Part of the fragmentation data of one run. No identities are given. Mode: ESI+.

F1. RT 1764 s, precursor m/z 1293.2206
1010.8512	32
1041.8042	25
1060.0128	18
1111.9771	20
1123.6807	24
1205.3545	19
1233.3112	75
1234.7742	20
1239.0763	18
1256.0139	16
1257.3726	29
1274.4072	50
1275.3007	100
1285.3245	24

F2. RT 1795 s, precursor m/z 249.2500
118.1510	26
132.1294	100
231.1687	11

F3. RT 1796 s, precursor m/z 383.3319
123.1021	8
157.1164	10
163.1505	10
247.2570	17
253.1664	17
295.0767	16
301.2449	7
309.0656	7
323.1640	28
325.1912	9
327.0508	19
347.2689	10
365.2358	100
366.2473	7

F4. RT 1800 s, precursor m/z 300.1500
156.1310	8
199.1685	51
200.0892	35
240.2690	23
241.2463	9
242.0680	8
243.2886	8
244.1962	8
254.0441	11
256.2122	11
258.1935	12
265.2093	10
282.1860	69
283.1473	100

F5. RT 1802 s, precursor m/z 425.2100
223.1274	6
267.2397	7
281.2830	9
295.1487	15
337.3026	10
351.1619	9
365.2654	100
367.3020	16
379.3471	7
381.1744	6
389.2800	6
406.4491	15
407.3369	48
408.4253	24

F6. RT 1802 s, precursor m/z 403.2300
283.2643	100
284.2678	18
384.2300	4

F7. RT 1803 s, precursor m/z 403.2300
283.2963	100
284.2960	30
313.3344	2
329.1879	22
343.2035	5
345.1740	2
361.1553	3
367.3921	2
384.2971	5
385.3078	14
386.3311	3

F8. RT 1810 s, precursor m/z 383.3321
137.0710	1
157.1457	2
163.1445	1
247.3043	2
253.1854	2
295.1765	3
301.2106	1
323.1986	3
325.1776	2
327.0951	4
337.2995	1
365.3322	14
366.2840	1
383.3372	100

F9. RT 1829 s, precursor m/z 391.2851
114.0766	15
149.0053	100
150.0272	50
167.0162	18
168.1001	9
261.1335	7
262.1308	14
279.1499	40
280.1642	88
332.1725	13
357.1673	8
374.2759	25
375.2572	17
391.2880	78

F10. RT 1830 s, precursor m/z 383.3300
157.0734	10
163.1362	9
239.2437	7
247.2151	11
251.1703	6
253.0849	14
271.2542	6
295.1418	12
309.1311	7
323.1844	22
325.1745	11
327.1127	18
347.1789	9
365.2901	100

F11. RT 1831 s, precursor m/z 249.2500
118.1390	28
132.1557	100
189.1109	2
231.1378	11

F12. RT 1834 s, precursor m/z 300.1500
199.1968	52
200.1214	44
226.2270	8
240.1186	30
241.2449	10
242.1939	12
254.2557	17
255.2407	8
258.1086	9
264.1596	6
265.1971	8
281.2162	7
282.1776	78
283.1482	100

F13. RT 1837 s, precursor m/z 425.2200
123.0393	7
293.2540	7
295.1562	16
337.2099	11
343.2407	7
351.2568	6
365.1926	100
367.1523	14
379.3582	8
381.1797	8
383.1784	7
389.2546	7
407.3581	50
408.3108	20

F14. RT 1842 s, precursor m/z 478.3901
391.3327	15
393.2457	16
415.1594	11
417.2820	10
418.2227	37
419.1577	37
420.1647	25
421.1254	26
442.3705	9
443.2563	18
459.5474	27
460.3728	87
461.2997	100
469.4671	13

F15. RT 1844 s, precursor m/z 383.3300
123.1249	7
157.1743	11
163.2116	9
239.1416	7
247.3122	13
253.2438	19
271.2710	8
295.2226	15
301.1899	7
309.1999	9
323.1478	25
325.2361	9
327.1422	18
365.3013	100

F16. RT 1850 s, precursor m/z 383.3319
123.0205	8
157.0350	12
163.1320	11
247.1859	13
253.1678	14
271.1992	7
295.1491	14
301.1485	7
323.1754	26
325.1917	9
327.1187	27
337.2616	8
341.1079	7
365.2684	100

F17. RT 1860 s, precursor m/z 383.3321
123.0394	7
157.1014	11
163.1608	8
247.2227	13
253.1680	16
295.0673	15
301.3267	8
309.1901	9
323.1122	26
325.1368	9
327.0756	23
337.1940	7
347.2776	7
365.2648	100

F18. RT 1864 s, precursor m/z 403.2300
273.1587	2
283.2959	100
284.2906	25
329.1282	30
343.0014	5
345.1225	3
361.2055	3
367.0193	2
384.3433	6
385.2849	15
386.2828	4

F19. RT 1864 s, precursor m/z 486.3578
109.1015	59
163.1475	52
206.1899	50
219.8338	48
265.1388	55
283.2643	100
285.1540	53
296.0931	55
308.8925	52
311.2931	73
343.1323	84
351.1742	62
364.6960	64
466.6989	58

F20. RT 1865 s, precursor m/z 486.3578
398.3082	5
399.2257	69
401.0168	13
410.2870	4
423.2760	4
426.2539	17
427.2387	4
428.2350	9
441.6832	5
450.3533	5
467.2884	4
468.3467	37
469.2493	41
486.3560	100

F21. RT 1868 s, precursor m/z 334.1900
97.1051	11
101.1240	13
109.0711	12
171.2215	14
215.1135	68
249.0906	13
274.1376	23
275.1130	15
275.9771	14
288.2693	12
290.0121	23
299.1310	19
316.1820	100
317.1647	79

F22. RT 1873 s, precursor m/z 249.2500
118.1157	28
132.1285	100
231.1171	10

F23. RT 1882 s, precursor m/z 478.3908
391.3270	10
392.7381	11
418.2401	30
419.1817	33
420.2245	17
421.1325	24
433.4562	9
435.1885	11
437.2272	13
443.3255	18
459.4740	18
460.3859	74
461.2811	100
470.0450	11

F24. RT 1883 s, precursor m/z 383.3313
123.1255	8
157.1281	12
163.1807	10
239.2380	9
247.2140	14
253.1839	19
295.2169	13
301.3084	7
309.1275	9
323.2122	22
325.1906	12
327.1016	21
365.3033	100
366.3076	7

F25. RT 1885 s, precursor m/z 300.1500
199.1053	44
200.1472	41
211.1001	7
212.1521	7
240.1866	31
254.1110	13
256.0424	9
256.9489	6
258.1049	17
258.9103	7
264.1385	10
272.1605	6
282.2416	94
283.1457	100

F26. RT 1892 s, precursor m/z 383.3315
123.0219	8
137.1261	8
157.1832	11
239.1300	9
247.1790	14
253.1415	16
271.1674	7
295.1489	13
301.2281	10
309.1724	9
323.1716	20
325.1569	12
327.1146	22
365.2980	100

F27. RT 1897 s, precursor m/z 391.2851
113.0860	40
114.1069	15
149.0181	100
150.0064	56
167.0200	25
168.1375	8
261.1579	11
262.0915	16
279.1666	44
280.1581	90
332.1131	16
373.3094	9
374.2997	26
375.3189	21

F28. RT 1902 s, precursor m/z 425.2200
123.1182	8
237.1299	7
253.1404	5
267.1871	5
295.2388	9
311.1930	7
337.2324	12
343.1142	7
351.2415	6
365.1835	100
366.1950	6
367.1418	15
407.3214	48
408.3269	18

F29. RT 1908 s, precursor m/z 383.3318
137.1214	8
157.0761	8
163.1836	9
239.2685	9
247.2501	14
253.1242	18
295.2023	14
309.2429	8
323.1929	18
325.1462	12
327.1464	20
337.2559	7
347.2484	9
365.2083	100

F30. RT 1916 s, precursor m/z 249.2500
118.1411	29
132.1380	100
231.1774	11

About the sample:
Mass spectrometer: LTQ Velos ETD
Run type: pooled QC
Method: LC-MS/MS lipidomics positive mode
Study: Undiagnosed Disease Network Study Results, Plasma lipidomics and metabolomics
